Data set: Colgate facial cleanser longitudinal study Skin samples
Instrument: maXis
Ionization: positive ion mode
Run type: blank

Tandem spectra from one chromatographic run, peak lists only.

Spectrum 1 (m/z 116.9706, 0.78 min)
dominant [over 50%]: 77.0045, 98.9563, 99.9668.

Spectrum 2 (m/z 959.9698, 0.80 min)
dominant [over 50%]: 959.9659. intermediate [10 to 50%]: 158.9634, 325.1347, 423.8943, 628.1095, 940.9637, 957.9781. minor [up to 10%]: 607.6971, 620.7316, 789.8091.

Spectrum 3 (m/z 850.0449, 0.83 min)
dominant [over 50%]: 808.0066. intermediate [10 to 50%]: 809.0015. minor [up to 10%]: 172.0006, 172.0264, 237.9735, 300.1011, 317.9326, 346.9789, 563.9773, 655.9826, 675.9832, 678.9848, 807.9028, 810.0212.

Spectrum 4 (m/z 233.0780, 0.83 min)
dominant [over 50%]: 233.0818. intermediate [10 to 50%]: 174.9908, 197.0808, 217.1097, 229.9942. minor [up to 10%]: 199.0889, 209.9617, 216.0698.

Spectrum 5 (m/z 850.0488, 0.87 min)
dominant [over 50%]: 807.9957. intermediate [10 to 50%]: 675.9764, 808.9997, 850.0495. minor [up to 10%]: 80.9435, 245.9277, 314.1683, 341.0183, 342.9322, 440.9742, 593.4850, 655.9530, 768.0078, 810.0411.

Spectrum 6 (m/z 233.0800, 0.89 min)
dominant [over 50%]: 151.0731, 212.9486, 229.0711.

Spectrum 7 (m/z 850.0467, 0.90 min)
dominant [over 50%]: 807.9948, 850.0419. intermediate [10 to 50%]: 268.9297, 460.9995, 675.9811, 808.9988. minor [up to 10%]: 230.9240, 232.9211, 245.9414, 319.9314, 338.9523, 471.9673, 563.9688, 583.9719.

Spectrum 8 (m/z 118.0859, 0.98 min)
dominant [over 50%]: 118.0852. intermediate [10 to 50%]: 109.0631.

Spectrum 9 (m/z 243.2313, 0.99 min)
dominant [over 50%]: 243.2291. intermediate [10 to 50%]: 95.0852, 124.1192. minor [up to 10%]: 152.0562, 205.2022, 241.0854.

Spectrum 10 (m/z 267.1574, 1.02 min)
dominant [over 50%]: 267.1541. intermediate [10 to 50%]: 111.0823, 123.1186, 137.1305, 169.1173, 185.9861, 209.1257, 249.1016, 249.1459, 249.1792. minor [up to 10%]: 95.0831.

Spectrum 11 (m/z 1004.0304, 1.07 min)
dominant [over 50%]: 944.0001. intermediate [10 to 50%]: 944.9865. minor [up to 10%]: 329.1950, 339.2263, 498.2679, 510.4948, 621.9240, 750.1025, 836.3157, 922.0376, 933.6597, 934.1464, 945.4517, 946.0215.

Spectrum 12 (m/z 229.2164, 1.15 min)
dominant [over 50%]: 229.2129. intermediate [10 to 50%]: 103.0849, 105.0355, 112.9735, 113.0830, 120.0863, 149.0644, 150.0609, 153.0871, 165.1314, 169.1194, 183.1188, 183.9905, 211.0986.

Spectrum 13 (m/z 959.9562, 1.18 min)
dominant [over 50%]: 959.9661. intermediate [10 to 50%]: 249.1438, 288.7852, 360.7868, 414.9543, 495.0748, 581.9278, 658.9554, 710.2118, 717.1381, 814.0456, 922.0112, 958.0047. minor [up to 10%]: 827.7216.

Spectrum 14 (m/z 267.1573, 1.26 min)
dominant [over 50%]: 267.1550. intermediate [10 to 50%]: 85.1000, 113.1304, 116.0788, 167.0979, 181.1777, 203.9912, 227.1026, 249.1565, 249.1907, 265.1447. minor [up to 10%]: 208.1208, 228.1252, 229.2130.

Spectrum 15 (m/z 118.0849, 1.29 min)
dominant [over 50%]: 118.0850. intermediate [10 to 50%]: 117.0651. minor [up to 10%]: 118.2312, 118.4254.

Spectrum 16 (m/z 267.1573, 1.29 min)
dominant [over 50%]: 267.1547. intermediate [10 to 50%]: 101.0612, 105.0322, 137.1350, 179.1117, 180.0586, 183.1136, 185.1570, 225.0991, 227.0915, 237.2218, 249.1563. minor [up to 10%]: 85.1004, 233.1879.

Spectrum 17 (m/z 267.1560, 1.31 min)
dominant [over 50%]: 267.1562. intermediate [10 to 50%]: 127.0770, 147.9716, 207.1035, 208.0974, 244.9104, 247.2500, 251.2295, 265.1383. minor [up to 10%]: 99.0395, 149.1234.

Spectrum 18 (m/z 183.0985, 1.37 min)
dominant [over 50%]: 97.9683, 137.1288, 141.9812, 142.9556, 159.9668, 165.1004, 166.0927. intermediate [10 to 50%]: 99.0521, 112.9704, 118.9355, 129.0885, 141.9545.

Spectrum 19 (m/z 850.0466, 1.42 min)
dominant [over 50%]: 808.0015. intermediate [10 to 50%]: 809.0212, 850.0459. minor [up to 10%]: 248.9092, 268.9418, 314.9255, 315.9406, 371.0814, 411.9409, 431.9405, 523.0957, 543.9711, 563.9580, 676.0013.

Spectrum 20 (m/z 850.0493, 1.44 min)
dominant [over 50%]: 807.9992. intermediate [10 to 50%]: 236.9608, 543.9517, 675.9797, 809.0198, 850.0498. minor [up to 10%]: 172.9857, 182.9643, 247.9268, 325.1993, 328.9739, 391.9378, 451.9513, 808.9771.

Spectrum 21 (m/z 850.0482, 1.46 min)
dominant [over 50%]: 807.9950. intermediate [10 to 50%]: 675.9894, 850.0458. minor [up to 10%]: 248.9113, 319.9301, 338.9184, 411.9340, 451.9467, 471.9576, 563.9657, 676.9673, 693.9971, 808.9968, 809.0357.

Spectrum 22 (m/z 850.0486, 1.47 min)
dominant [over 50%]: 807.9996, 850.0463. intermediate [10 to 50%]: 245.9316, 808.9993. minor [up to 10%]: 227.9379, 247.0060, 278.9567, 291.9428, 299.9211, 307.9719, 451.9556, 510.7025, 563.9868, 675.9775.

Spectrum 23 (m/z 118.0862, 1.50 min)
dominant [over 50%]: 118.0829. intermediate [10 to 50%]: 99.0427, 100.1121.

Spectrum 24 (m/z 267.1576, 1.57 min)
dominant [over 50%]: 267.1540. intermediate [10 to 50%]: 99.1101, 113.9615, 135.0767, 137.1273, 205.1270, 207.0654, 209.1764, 233.2311. minor [up to 10%]: 243.9149.

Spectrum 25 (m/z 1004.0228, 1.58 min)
dominant [over 50%]: 943.9929. intermediate [10 to 50%]: 944.9837. minor [up to 10%]: 249.9063, 346.9854, 359.0141, 362.3536, 545.9742, 643.0053, 713.1622, 816.3883, 900.3453, 902.9760, 922.0089, 947.0226.

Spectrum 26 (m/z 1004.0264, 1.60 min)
dominant [over 50%]: 943.9876. intermediate [10 to 50%]: 944.9952, 949.4994. minor [up to 10%]: 80.9468, 84.9151, 185.0753, 223.0925, 285.1065, 447.9679, 524.9341, 549.2277, 677.9402, 717.9300, 944.0648.

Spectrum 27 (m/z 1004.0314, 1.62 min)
dominant [over 50%]: 943.9959. intermediate [10 to 50%]: 944.9887. minor [up to 10%]: 233.0847, 265.0959, 303.9119, 352.9751, 453.9721, 592.1809, 622.0406, 746.8245, 775.2193, 807.7330, 922.0082, 945.9882.

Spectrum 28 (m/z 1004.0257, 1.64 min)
dominant [over 50%]: 943.9936. intermediate [10 to 50%]: 945.0050. minor [up to 10%]: 80.9463, 471.1376, 480.1725, 655.9658, 666.8314, 686.3895, 725.0767, 744.4752, 825.9838, 826.7297, 922.0272, 946.0168.

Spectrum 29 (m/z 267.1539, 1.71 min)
dominant [over 50%]: 267.1526. intermediate [10 to 50%]: 152.9502, 191.1344, 207.0600, 209.1578, 231.1366, 232.1447, 249.1425. minor [up to 10%]: 173.0951, 230.9984, 251.0354, 251.1895.

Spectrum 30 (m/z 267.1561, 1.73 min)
dominant [over 50%]: 267.1545. intermediate [10 to 50%]: 139.1127, 152.0657, 251.1673. minor [up to 10%]: 95.0798, 129.0942, 191.1441, 207.0595, 228.2243, 240.0303, 249.1430, 262.0551.

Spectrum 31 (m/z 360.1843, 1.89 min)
dominant [over 50%]: 163.0769. intermediate [10 to 50%]: 105.0334, 152.0570, 166.0468, 266.1474, 317.0924, 322.9958, 330.0823. minor [up to 10%]: 277.3152, 280.2546.

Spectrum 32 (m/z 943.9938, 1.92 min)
dominant [over 50%]: 944.0021. minor [up to 10%]: 294.9853, 319.0614, 327.2210, 368.1464, 426.4710, 491.2739, 562.8771, 569.9447, 577.0763, 666.8952, 713.9155, 727.1423, 816.5146.

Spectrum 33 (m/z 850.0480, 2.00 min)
dominant [over 50%]: 808.0007. intermediate [10 to 50%]: 543.9667, 563.9628, 675.9842, 808.9940, 850.0428. minor [up to 10%]: 216.9600, 233.9801, 411.9499, 431.9609, 432.9290, 471.9617, 581.9787, 595.4606.

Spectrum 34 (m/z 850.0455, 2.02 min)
dominant [over 50%]: 807.9965. intermediate [10 to 50%]: 675.9898, 808.9929, 850.0487. minor [up to 10%]: 167.9393, 173.9973, 299.9247, 319.9403, 337.1108, 340.9190, 384.7244, 418.9987, 563.9847, 810.9864.

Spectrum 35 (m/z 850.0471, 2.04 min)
dominant [over 50%]: 807.9987, 850.0505. intermediate [10 to 50%]: 260.9734, 394.0687, 543.9647, 675.9755, 809.0101. minor [up to 10%]: 194.0110, 206.9916, 289.9450, 299.9409, 324.9356, 635.9724, 676.0104.

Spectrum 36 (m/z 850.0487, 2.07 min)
dominant [over 50%]: 808.0038. intermediate [10 to 50%]: 499.6928, 675.9878, 850.0456. minor [up to 10%]: 175.9907, 228.9355, 359.9471, 429.9497, 523.9382, 543.9547, 563.9770, 583.9739, 808.9891, 810.0000.

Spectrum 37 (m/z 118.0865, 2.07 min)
dominant [over 50%]: 118.0847. intermediate [10 to 50%]: 118.1257.

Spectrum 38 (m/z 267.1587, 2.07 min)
dominant [over 50%]: 85.0976, 95.0849, 99.0431, 119.0763, 167.1043, 177.1667, 225.0701, 233.1525, 236.2088, 249.1494, 265.1373. intermediate [10 to 50%]: 207.0645, 229.2151, 248.2386.

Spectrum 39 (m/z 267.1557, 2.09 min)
dominant [over 50%]: 249.1499, 267.1566. intermediate [10 to 50%]: 95.0476, 97.1094, 143.1092, 171.1181, 191.1037, 207.0583, 231.1387. minor [up to 10%]: 251.1316.

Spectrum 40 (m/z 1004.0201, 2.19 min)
dominant [over 50%]: 943.9878. intermediate [10 to 50%]: 233.0847, 297.0909, 826.8688, 945.0040. minor [up to 10%]: 557.0222, 599.1655, 641.7797, 675.2108, 704.0567, 722.6928, 790.0074, 886.6327, 944.2596.

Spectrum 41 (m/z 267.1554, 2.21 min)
dominant [over 50%]: 267.1558. intermediate [10 to 50%]: 125.0409, 149.0945, 167.1002, 185.1901, 195.1769, 237.2222, 265.1355. minor [up to 10%]: 250.1496.

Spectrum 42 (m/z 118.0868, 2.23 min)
dominant [over 50%]: 118.0829. minor [up to 10%]: 118.4002.

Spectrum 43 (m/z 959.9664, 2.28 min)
dominant [over 50%]: 959.9638. intermediate [10 to 50%]: 272.9355, 317.0905, 407.0505, 417.0841, 432.9395, 545.9573, 582.9460, 599.9454, 680.9670, 697.2001, 758.8237, 940.1912, 958.0183.

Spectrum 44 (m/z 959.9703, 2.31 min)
dominant [over 50%]: 959.9808. intermediate [10 to 50%]: 124.0389, 182.1159, 317.1850, 321.1397, 337.0995, 389.0884, 565.9720, 619.8342, 627.3044, 655.9642, 665.3022, 673.1901, 677.9825.

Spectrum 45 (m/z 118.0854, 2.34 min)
dominant [over 50%]: 118.0881. minor [up to 10%]: 92.8579.

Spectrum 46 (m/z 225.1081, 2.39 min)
dominant [over 50%]: 95.0857, 120.0935, 143.1062, 157.1211, 160.9860, 179.0267, 183.1420, 208.0755, 209.0752. intermediate [10 to 50%]: 159.9690.

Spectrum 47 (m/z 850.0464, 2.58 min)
dominant [over 50%]: 808.0041. intermediate [10 to 50%]: 809.9981, 850.0477. minor [up to 10%]: 248.9236, 299.9217, 319.9341, 359.9398, 543.9562, 563.9636, 583.9797, 675.9766, 677.9763, 754.9672, 808.9935.

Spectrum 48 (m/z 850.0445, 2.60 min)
dominant [over 50%]: 807.9976. intermediate [10 to 50%]: 563.9606, 809.0071, 850.0455. minor [up to 10%]: 165.9510, 175.9907, 229.0948, 234.9648, 359.9560, 436.9398, 635.9868, 675.9806, 676.0391, 676.9749.

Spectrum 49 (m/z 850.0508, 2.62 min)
dominant [over 50%]: 808.0045. intermediate [10 to 50%]: 808.9990, 850.0492. minor [up to 10%]: 236.9628, 261.9484, 311.1946, 359.9537, 381.9383, 451.9517, 523.9758, 543.9623, 675.9927, 743.3273, 795.2747.

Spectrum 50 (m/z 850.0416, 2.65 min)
dominant [over 50%]: 807.9986. intermediate [10 to 50%]: 359.9394, 563.9744, 675.9785. minor [up to 10%]: 253.9830, 258.9647, 299.9185, 326.1975, 400.9582, 431.9368, 471.9673, 524.9500, 655.9806, 809.0140.

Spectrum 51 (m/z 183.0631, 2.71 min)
dominant [over 50%]: 183.0627. intermediate [10 to 50%]: 141.9551. minor [up to 10%]: 84.9585, 97.1031, 97.9668, 123.0795, 125.0585, 158.9639, 159.9612, 165.0962.

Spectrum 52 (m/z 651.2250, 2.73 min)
dominant [over 50%]: 337.1039. intermediate [10 to 50%]: 250.9110, 265.0965, 298.1780, 312.1950, 338.1042, 339.0793, 365.1451, 441.2307, 604.4293. minor [up to 10%]: 236.8911, 348.9160, 569.0411, 615.1942.

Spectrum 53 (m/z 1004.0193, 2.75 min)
dominant [over 50%]: 943.9952. intermediate [10 to 50%]: 267.1483, 291.1880, 944.9814, 945.9977. minor [up to 10%]: 83.0217, 195.0932, 253.9705, 309.1190, 332.2190, 337.0965, 724.1230, 830.9288, 903.0068.

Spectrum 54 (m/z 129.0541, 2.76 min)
dominant [over 50%]: 101.0599. intermediate [10 to 50%]: 88.9538, 125.0089.

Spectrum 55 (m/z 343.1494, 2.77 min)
dominant [over 50%]: 163.0731, 183.0645. intermediate [10 to 50%]: 164.0809, 225.0733, 325.1644. minor [up to 10%]: 130.0856, 202.1651, 213.0090, 243.1225, 283.2145, 301.2089, 327.2389, 333.1288.

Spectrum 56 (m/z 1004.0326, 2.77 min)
dominant [over 50%]: 944.0010. intermediate [10 to 50%]: 84.0794, 272.8444, 944.9953, 946.0017. minor [up to 10%]: 223.0888, 293.1307, 317.2005, 486.9651, 596.9389, 668.9742, 670.7747, 703.3990, 945.5655.

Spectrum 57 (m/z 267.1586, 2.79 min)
dominant [over 50%]: 109.0659, 123.0787, 179.1828, 181.1552, 183.0606, 227.0553, 232.1390, 244.0847, 249.1870. intermediate [10 to 50%]: 221.1526.

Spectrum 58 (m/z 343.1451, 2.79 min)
dominant [over 50%]: 163.0744, 183.0616. intermediate [10 to 50%]: 105.0307, 164.0797, 284.1548, 291.1053. minor [up to 10%]: 237.1484, 326.2000, 332.2042, 332.9839, 341.2664.

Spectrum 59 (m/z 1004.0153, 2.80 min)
dominant [over 50%]: 944.0005. intermediate [10 to 50%]: 80.9483, 396.9919, 494.8921, 589.2619, 855.8859, 943.8309, 944.9994, 946.3763. minor [up to 10%]: 408.0416, 429.0464, 525.1460, 807.0791, 908.8193.

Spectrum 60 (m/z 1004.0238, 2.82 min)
dominant [over 50%]: 943.9863. intermediate [10 to 50%]: 83.0203, 185.0656, 317.2053, 323.1553, 404.9586, 488.9980, 945.0042, 945.2658, 998.0037. minor [up to 10%]: 261.1103, 360.1797, 509.9120, 945.9902.

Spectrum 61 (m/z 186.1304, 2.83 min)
dominant [over 50%]: 163.1132. intermediate [10 to 50%]: 181.9515. minor [up to 10%]: 127.0907.

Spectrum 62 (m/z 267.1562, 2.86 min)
dominant [over 50%]: 267.1542. intermediate [10 to 50%]: 81.0720, 97.1002, 160.0811, 205.1933, 209.1855, 227.9979, 233.2238, 247.0152, 265.2265. minor [up to 10%]: 102.9958.

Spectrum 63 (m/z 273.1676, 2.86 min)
dominant [over 50%]: 273.1652. intermediate [10 to 50%]: 230.2215, 255.1993. minor [up to 10%]: 213.1071, 236.1335, 271.1502.

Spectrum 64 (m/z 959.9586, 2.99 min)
dominant [over 50%]: 958.0057, 959.9608. intermediate [10 to 50%]: 176.0361, 427.8718, 440.8891, 470.1645, 571.0721, 626.6302, 713.9192, 720.8243, 790.9996, 825.9427, 825.9832, 940.9659.

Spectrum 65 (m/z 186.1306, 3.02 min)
dominant [over 50%]: 163.1177, 186.1303. intermediate [10 to 50%]: 107.0558, 115.0803, 167.1076, 169.0785, 170.0549, 181.1282, 182.1247. minor [up to 10%]: 139.1089, 145.0826.

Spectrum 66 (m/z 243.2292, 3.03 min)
dominant [over 50%]: 243.2274. intermediate [10 to 50%]: 99.0811, 103.0713, 121.1037, 173.1553, 181.1256, 191.1830, 199.0996, 219.0589, 241.2182. minor [up to 10%]: 225.1988.

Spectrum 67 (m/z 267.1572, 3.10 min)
dominant [over 50%]: 267.1558. intermediate [10 to 50%]: 93.0743, 109.0659, 179.1051, 181.1620, 193.0822, 203.1005, 209.1149, 241.0534. minor [up to 10%]: 209.0730, 231.1361.

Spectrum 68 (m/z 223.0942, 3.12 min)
dominant [over 50%]: 223.0902. intermediate [10 to 50%]: 101.0580, 149.0173, 217.0743.

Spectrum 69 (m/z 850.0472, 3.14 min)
dominant [over 50%]: 808.0015. intermediate [10 to 50%]: 328.9568, 675.9717, 808.9966, 809.9996, 850.0495. minor [up to 10%]: 155.9797, 222.8905, 283.9048, 303.9100, 339.9625, 441.9924, 543.9500, 563.9607.

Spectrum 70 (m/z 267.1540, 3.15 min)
dominant [over 50%]: 111.1151, 137.1293, 181.1264, 209.0531, 209.8851, 249.1464. intermediate [10 to 50%]: 211.0929, 225.1125, 239.1630, 249.1819.

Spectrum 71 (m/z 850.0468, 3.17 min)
dominant [over 50%]: 808.0043. intermediate [10 to 50%]: 319.9283, 543.9478, 563.9696, 675.9684, 809.0046, 850.0391. minor [up to 10%]: 239.1281, 248.9069, 327.1814, 431.9507, 452.9187, 454.9506, 655.9568.

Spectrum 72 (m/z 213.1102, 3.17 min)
dominant [over 50%]: 213.1067. intermediate [10 to 50%]: 139.1153, 167.9786, 195.1337. minor [up to 10%]: 155.0702.

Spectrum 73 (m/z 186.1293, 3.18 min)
dominant [over 50%]: 163.1119, 186.1331. intermediate [10 to 50%]: 99.0671, 128.9516, 163.9699, 164.1177, 169.0886, 170.0557, 181.1181, 181.9533. minor [up to 10%]: 128.1068.

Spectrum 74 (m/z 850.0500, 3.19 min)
dominant [over 50%]: 808.0001. intermediate [10 to 50%]: 808.9985, 850.0538. minor [up to 10%]: 293.1825, 299.9164, 317.9309, 319.9463, 324.8192, 328.9692, 340.1575, 388.9843, 411.9435, 675.9731, 809.9836.

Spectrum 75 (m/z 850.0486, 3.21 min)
dominant [over 50%]: 808.0019. intermediate [10 to 50%]: 236.9588, 319.9341, 350.9362, 583.9788, 675.9794, 809.0245, 850.0593. minor [up to 10%]: 175.9876, 245.9366, 357.9542, 563.9852, 655.9839, 698.9818.

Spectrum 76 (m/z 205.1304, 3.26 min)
dominant [over 50%]: 205.1279. intermediate [10 to 50%]: 178.1236, 196.1273. minor [up to 10%]: 179.1185.

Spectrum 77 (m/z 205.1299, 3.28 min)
dominant [over 50%]: 205.1288. intermediate [10 to 50%]: 178.1170. minor [up to 10%]: 178.1813.

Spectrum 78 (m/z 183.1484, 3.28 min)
dominant [over 50%]: 156.1380, 183.1508. intermediate [10 to 50%]: 97.9682, 113.9650, 141.9669, 157.1435, 159.9662, 161.0992, 165.0868.

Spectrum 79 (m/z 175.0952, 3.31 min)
dominant [over 50%]: 111.0432, 143.0724. intermediate [10 to 50%]: 86.0976, 97.0624, 98.9843, 115.0772, 151.9780, 161.0821. minor [up to 10%]: 133.9254.

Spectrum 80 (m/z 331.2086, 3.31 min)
dominant [over 50%]: 331.2093. intermediate [10 to 50%]: 149.0586, 150.0600. minor [up to 10%]: 125.0951, 181.0817, 197.0846, 233.1312, 235.1631, 247.0671, 254.8802, 268.0967, 272.0819, 299.1873, 329.2454.

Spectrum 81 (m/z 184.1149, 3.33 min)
dominant [over 50%]: 161.0995, 184.1140. intermediate [10 to 50%]: 97.0645, 121.0673, 141.9608, 143.0847, 159.9681, 162.0960, 165.0894. minor [up to 10%]: 97.0451, 115.0560, 123.0770, 144.0840, 161.9690.

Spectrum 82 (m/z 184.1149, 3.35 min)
dominant [over 50%]: 184.1148. intermediate [10 to 50%]: 83.0249, 100.0708, 113.9564, 141.9573, 143.9596, 156.1386, 159.9698, 161.1016, 165.0864, 177.9739. minor [up to 10%]: 143.0836, 154.0638, 179.1066.

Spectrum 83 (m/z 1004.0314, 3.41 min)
dominant [over 50%]: 943.9854. intermediate [10 to 50%]: 277.1028, 299.1952, 412.9959, 746.0764, 824.9119, 944.9919, 945.9667. minor [up to 10%]: 290.9806, 321.2007, 438.8170, 686.9081, 765.1686, 828.7396.

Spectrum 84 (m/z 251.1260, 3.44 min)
dominant [over 50%]: 251.1239. intermediate [10 to 50%]: 107.0831, 111.1202, 125.0980, 153.0779, 165.0388, 215.1094, 215.1423, 232.0766, 233.1071, 233.1662, 245.1149, 247.0848. minor [up to 10%]: 230.1531.

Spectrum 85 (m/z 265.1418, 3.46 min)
dominant [over 50%]: 265.1413. intermediate [10 to 50%]: 138.9864, 145.1043, 223.0886, 241.0338, 241.1095, 249.2244. minor [up to 10%]: 189.1256.

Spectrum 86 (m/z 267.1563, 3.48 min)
dominant [over 50%]: 149.1342, 249.1425, 265.1017, 265.1461. intermediate [10 to 50%]: 181.1526, 231.0572, 265.2488.

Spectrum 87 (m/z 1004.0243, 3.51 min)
dominant [over 50%]: 943.9879. intermediate [10 to 50%]: 461.2988, 464.0655, 645.2118, 785.3422, 944.9987. minor [up to 10%]: 301.2159, 337.1068, 385.1568, 614.9996, 638.1716, 733.2112, 868.5228, 949.9843.

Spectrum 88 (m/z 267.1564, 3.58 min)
dominant [over 50%]: 267.1547. intermediate [10 to 50%]: 115.9571, 149.1326, 181.0491, 203.0205, 231.1860, 235.2065, 265.0982. minor [up to 10%]: 224.9800, 225.9555, 262.0751.

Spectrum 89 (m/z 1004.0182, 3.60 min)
dominant [over 50%]: 943.9769. intermediate [10 to 50%]: 303.8419, 436.8333, 450.7628, 500.7899, 551.9478, 695.2090, 710.1527, 717.4604, 752.0955, 789.9887, 944.9991. minor [up to 10%]: 391.1715, 459.0762.

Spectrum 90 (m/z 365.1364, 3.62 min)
dominant [over 50%]: 365.1334. minor [up to 10%]: 82.9422, 159.1149, 168.8619, 171.1398, 177.0832, 280.1024, 297.1150, 299.1319, 301.1767, 304.2423, 315.1719, 319.1691, 343.1083.

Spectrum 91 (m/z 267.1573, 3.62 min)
dominant [over 50%]: 109.0973, 111.1183, 173.0982, 193.0811, 213.1220, 233.1892, 245.0677, 249.1517, 251.2305. intermediate [10 to 50%]: 227.1694.
